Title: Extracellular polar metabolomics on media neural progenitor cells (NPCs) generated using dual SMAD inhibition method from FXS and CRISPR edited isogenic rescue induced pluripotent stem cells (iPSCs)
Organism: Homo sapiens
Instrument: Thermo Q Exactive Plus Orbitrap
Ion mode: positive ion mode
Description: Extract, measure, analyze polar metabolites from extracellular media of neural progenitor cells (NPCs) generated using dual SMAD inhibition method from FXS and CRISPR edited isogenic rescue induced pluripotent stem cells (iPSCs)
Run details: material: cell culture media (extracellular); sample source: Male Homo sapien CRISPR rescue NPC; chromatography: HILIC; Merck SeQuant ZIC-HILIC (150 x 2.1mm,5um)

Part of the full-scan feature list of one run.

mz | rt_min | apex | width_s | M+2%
74.099 | 15.10 | 7.9e4 | 27 | -
268.118 | 15.10 | 6.0e4 | 20 | -
178.086 | 15.10 | 4.0e4 | 33 | -
245.113 | 15.10 | 3.7e4 | 16 | -
154.122 | 15.10 | 3.5e4 | 10 | -
268.092 | 15.15 | 4.5e4 | 25 | -
91.054 | 15.18 | 9.0e4 | 12 | -
278.995 | 15.18 | 5.6e4 | 61 | -
177.102 | 15.18 | 5.4e4 | 51 | -
227.102 | 15.18 | 4.2e4 | 12 | -
152.107 | 15.18 | 4.0e4 | 20 | -
85.029 | 15.18 | 3.8e4 | 12 | -
298.197 | 15.18 | 3.5e4 | 6 | -
117.066 | 15.22 | 4.0e4 | 13 | -
186.112 | 15.22 | 3.8e4 | 26 | -
177.095 | 15.25 | 4.8e4 | 59 | -
375.997 | 15.25 | 4.7e4 | 61 | -
125.060 | 15.25 | 4.6e4 | 13 | -
154.072 | 15.25 | 3.9e4 | 13 | -
107.070 | 15.25 | 3.0e4 | 19 | -
352.921 | 15.27 | 5.0e4 | 58 | -
94.045 | 15.27 | 5.0e4 | 22 | -
471.912 | 15.27 | 3.8e4 | 10 | -
167.093 | 15.27 | 3.4e4 | 9 | -
194.093 | 15.30 | 4.7e4 | 25 | -
150.055 | 15.32 | 4.9e4 | 29 | -
178.134 | 15.32 | 4.6e4 | 25 | -
157.028 | 15.32 | 3.8e4 | 7 | -
161.071 | 15.32 | 3.7e4 | 12 | -
103.123 | 15.32 | 3.2e4 | 14 | -
188.139 | 15.34 | 4.7e4 | 49 | -
206.067 | 15.34 | 4.7e4 | 104 | -
160.181 | 15.34 | 4.3e4 | 38 | -
198.112 | 15.34 | 3.7e4 | 17 | -
316.190 | 15.37 | 4.2e4 | 72 | -
118.134 | 15.37 | 4.1e4 | 41 | -
172.108 | 15.37 | 3.2e4 | 13 | -
180.138 | 15.39 | 4.2e4 | 42 | -
175.108 | 15.39 | 3.8e4 | 14 | -
91.054 | 15.42 | 1.0e5 | 10 | -
174.149 | 15.42 | 3.2e4 | 14 | -
103.956 | 15.44 | 5.9e4 | 68 | -
193.122 | 15.44 | 5.1e4 | 33 | -
122.086 | 15.44 | 4.3e4 | 52 | -
140.997 | 15.44 | 4.2e4 | 41 | -
174.112 | 15.44 | 3.6e4 | 29 | -
184.097 | 15.44 | 3.6e4 | 30 | -
176.070 | 15.46 | 3.7e4 | 26 | -
128.107 | 15.49 | 5.6e4 | 67 | -
208.133 | 15.49 | 3.6e4 | 10 | -
74.099 | 15.51 | 7.5e4 | 22 | -
268.118 | 15.51 | 5.8e4 | 13 | -
172.112 | 15.51 | 4.8e4 | 119 | -
115.050 | 15.51 | 4.5e4 | 23 | -
85.029 | 15.51 | 4.5e4 | 26 | -
212.105 | 15.51 | 4.3e4 | 14 | -
149.013 | 15.54 | 6.0e4 | 88 | -
87.056 | 15.54 | 5.1e4 | 152 | -
150.027 | 15.56 | 4.0e4 | 12 | -
96.958 | 15.56 | 3.7e4 | 16 | -
233.914 | 15.59 | 5.4e4 | 58 | -
122.060 | 15.59 | 4.1e4 | 33 | -
157.061 | 15.59 | 3.1e4 | 14 | -
174.076 | 15.59 | 3.1e4 | 9 | -
122.077 | 15.61 | 4.6e4 | 19 | -
149.060 | 15.61 | 4.5e4 | 10 | -
365.207 | 15.61 | 4.0e4 | 13 | -
125.060 | 15.61 | 2.8e4 | 14 | -
122.096 | 15.63 | 4.2e4 | 36 | -
121.076 | 15.63 | 3.3e4 | 25 | -
105.106 | 15.66 | 5.8e4 | 12 | -
154.097 | 15.66 | 5.3e4 | 136 | -
122.086 | 15.66 | 4.6e4 | 12 | -
172.169 | 15.66 | 4.0e4 | 38 | -
212.104 | 15.66 | 4.0e4 | 20 | -
471.912 | 15.66 | 3.5e4 | 20 | -
313.941 | 15.66 | 3.2e4 | 17 | -
107.070 | 15.68 | 4.2e4 | 36 | -
147.984 | 15.68 | 3.9e4 | 38 | -
198.076 | 15.68 | 3.5e4 | 20 | -
279.101 | 15.71 | 4.8e4 | 25 | -
248.113 | 15.71 | 4.2e4 | 49 | -
97.084 | 15.71 | 3.9e4 | 36 | -
257.005 | 15.75 | 3.7e4 | 20 | -
150.077 | 15.78 | 1.5e5 | 42 | -
316.950 | 15.78 | 4.9e4 | 51 | -
158.117 | 15.78 | 4.9e4 | 20 | -
150.027 | 15.78 | 4.1e4 | 22 | -
277.957 | 15.78 | 4.1e4 | 17 | -
142.052 | 15.78 | 3.6e4 | 16 | -
164.107 | 15.78 | 3.3e4 | 10 | -
198.112 | 15.78 | 3.2e4 | 10 | -
91.054 | 15.80 | 9.8e4 | 10 | -
160.116 | 15.80 | 4.7e4 | 17 | -
147.084 | 15.80 | 4.3e4 | 29 | -
89.055 | 15.80 | 3.4e4 | 7 | -
315.958 | 15.83 | 4.7e4 | 12 | -
365.207 | 15.83 | 4.3e4 | 10 | -
103.123 | 15.83 | 3.8e4 | 49 | -
429.279 | 15.83 | 3.6e4 | 13 | -
